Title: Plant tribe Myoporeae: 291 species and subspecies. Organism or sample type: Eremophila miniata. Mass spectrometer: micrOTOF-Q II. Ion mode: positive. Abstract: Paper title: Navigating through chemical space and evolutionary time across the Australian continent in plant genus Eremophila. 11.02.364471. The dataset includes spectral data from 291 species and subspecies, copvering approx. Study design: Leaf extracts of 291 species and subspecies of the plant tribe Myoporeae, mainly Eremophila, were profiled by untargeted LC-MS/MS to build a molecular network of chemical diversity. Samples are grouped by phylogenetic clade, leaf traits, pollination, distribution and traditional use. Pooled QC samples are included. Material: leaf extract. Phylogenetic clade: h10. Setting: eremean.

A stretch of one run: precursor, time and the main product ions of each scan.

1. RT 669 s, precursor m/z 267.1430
191.153: 7
189.126: 13
186.132: 7
185.137: 6
147.084: 9
145.106: 8
133.102: 8
131.085: 6
123.121: 14
121.100: 10
121.061: 9
119.084: 12
109.074: 8
99.046: 100
95.012: 6
91.058: 7
81.070: 10
71.048: 25

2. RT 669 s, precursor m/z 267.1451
191.133: 6
175.108: 6
163.114: 6
163.062: 6
161.094: 6
147.079: 9
133.101: 8
123.115: 21
121.099: 13
119.087: 13
107.085: 6
100.050: 10
99.045: 100
95.010: 28
93.070: 8
83.044: 6
81.070: 11
71.050: 12

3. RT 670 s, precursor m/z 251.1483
149.138: 7
149.095: 20
147.118: 14
145.103: 16
121.100: 7
109.068: 7
107.086: 9
107.050: 12
105.072: 13
100.048: 7
99.045: 100
95.089: 9
95.046: 7
95.014: 14
81.068: 10
71.048: 25
69.068: 7
67.057: 7

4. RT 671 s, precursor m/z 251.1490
187.148: 6
181.121: 6
151.112: 8
149.096: 25
147.115: 14
145.102: 7
137.095: 12
133.102: 8
119.092: 8
109.066: 8
107.084: 7
107.049: 20
105.069: 16
99.045: 100
95.013: 13
93.072: 10
81.070: 16
71.048: 34

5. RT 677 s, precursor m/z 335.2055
299.195: 11
289.209: 13
227.138: 20
214.127: 33
213.127: 100
185.135: 16
179.144: 17
161.132: 85
159.120: 37
149.130: 15
147.117: 12
145.099: 13
123.080: 15
121.102: 12
119.087: 12
109.100: 12
107.090: 22
93.070: 83

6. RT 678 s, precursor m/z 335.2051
299.203: 12
289.213: 17
214.131: 18
213.127: 100
185.128: 12
161.132: 68
159.118: 18
147.118: 10
121.099: 21
119.087: 26
107.085: 36
105.071: 14
99.080: 13
95.086: 13
93.069: 73
81.068: 12
79.052: 13
71.048: 14

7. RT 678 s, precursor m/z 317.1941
301.216: 25
273.222: 54
255.211: 29
201.163: 45
197.130: 21
187.153: 35
185.131: 17
173.136: 20
161.132: 20
159.117: 100
147.116: 19
145.102: 30
121.103: 27
119.086: 82
105.071: 34
95.089: 23
93.069: 19
81.070: 29

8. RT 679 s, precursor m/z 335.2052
299.202: 12
227.144: 10
214.134: 15
213.127: 100
199.151: 10
195.116: 10
179.149: 9
162.137: 9
161.135: 53
159.118: 17
121.099: 17
119.085: 18
107.085: 35
105.069: 15
95.085: 10
93.070: 59
79.052: 11
71.050: 10

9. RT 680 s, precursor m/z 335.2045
299.199: 18
289.223: 18
227.143: 19
214.128: 21
213.128: 100
197.134: 18
175.112: 30
161.132: 65
159.117: 26
147.116: 19
145.100: 25
135.081: 22
121.102: 26
119.086: 18
107.087: 51
105.072: 21
95.086: 18
93.070: 76

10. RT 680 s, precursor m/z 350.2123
299.200: 42
297.185: 18
269.189: 28
227.145: 17
213.126: 65
183.112: 18
179.137: 19
176.113: 18
175.112: 100
173.094: 22
161.132: 37
159.114: 28
135.080: 41
133.102: 27
121.102: 36
119.088: 18
107.086: 23
93.070: 27

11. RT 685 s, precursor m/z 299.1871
225.126: 11
197.131: 15
183.116: 15
169.102: 26
159.118: 22
158.108: 14
157.100: 70
145.101: 26
143.089: 16
120.088: 11
119.086: 100
107.082: 14
105.070: 33
95.086: 16
91.055: 18
81.069: 17
79.054: 13
69.071: 15

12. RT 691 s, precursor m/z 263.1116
217.125: 15
204.211: 6
189.124: 7
179.073: 18
161.058: 9
153.108: 5
151.077: 7
147.081: 7
135.072: 6
133.067: 8
111.043: 100
109.062: 6
97.028: 9
95.013: 70
85.064: 99
83.047: 8
67.056: 5
57.069: 23
